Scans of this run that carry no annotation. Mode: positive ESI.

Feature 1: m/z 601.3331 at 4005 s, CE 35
#Product m/z	int
340.2886	16
377.7380	39
432.3803	29
537.8680	16
557.8137	21
566.4170	40
571.4992	19
583.5349	100
584.3320	58
584.9337	22

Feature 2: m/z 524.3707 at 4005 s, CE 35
#Product m/z	int
184.0905	15
387.1595	2
412.2704	4
506.4891	100

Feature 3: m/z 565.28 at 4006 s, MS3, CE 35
#Product m/z	int
341.3434	100
421.1567	3
547.4192	6
548.3758	1

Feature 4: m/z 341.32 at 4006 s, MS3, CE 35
#Product m/z	int
136.9392	28
173.0724	34
187.3943	34
193.3977	39
247.2057	33
265.3576	69
267.1070	36
285.3096	100
323.5859	43
327.5024	43

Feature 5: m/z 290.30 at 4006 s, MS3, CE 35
#Product m/z	int
85.9765	33
111.9605	14
136.9907	100
154.0845	45
162.9673	27
165.9610	10
187.1481	10
189.0397	11
205.0079	40
272.3762	22

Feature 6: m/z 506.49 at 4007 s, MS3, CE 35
#Product m/z	int
163.0388	7
181.0740	2
232.7798	5
267.1740	3
323.5761	4
351.4891	2
419.2664	5
447.2882	100
464.1280	2
488.2274	3

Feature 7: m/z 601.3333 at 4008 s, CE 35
#Product m/z	int
234.2978	6
300.0153	7
321.0281	8
539.8099	6
556.5575	8
562.1312	6
565.4135	37
583.0272	100
583.8388	6
584.5618	7

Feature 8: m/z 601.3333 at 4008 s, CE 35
#Product m/z	int
205.1112	22
322.9695	22
500.1090	27
523.1731	19
537.4178	64
540.2618	24
566.3085	29
579.8480	25
583.3196	100
584.1074	42

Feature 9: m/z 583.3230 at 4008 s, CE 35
#Product m/z	int
280.1910	3
341.3577	12
398.2055	3
402.3639	10
521.4957	2
525.3263	5
539.5137	5
565.3196	29
566.4327	100
568.5887	4

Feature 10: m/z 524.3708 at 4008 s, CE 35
#Product m/z	int
184.0297	13
465.0795	2
488.8570	1
506.4033	100

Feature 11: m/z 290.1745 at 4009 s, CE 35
#Product m/z	int
86.0327	30
111.9585	17
136.9040	100
138.0114	28
154.0235	54
155.0235	16
162.9979	31
205.0298	31
205.9343	20
273.0620	19

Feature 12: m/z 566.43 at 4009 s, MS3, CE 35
#Product m/z	int
341.4285	24
342.3976	100
385.5456	5
422.7786	1
456.5714	2
548.2731	2

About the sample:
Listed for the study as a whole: food metagenome, blank sample
Acquired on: LTQ-FT (Thermo Fisher Scientific)
Run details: organism: food metagenome; food: Pork sausage Vienna
Dataset: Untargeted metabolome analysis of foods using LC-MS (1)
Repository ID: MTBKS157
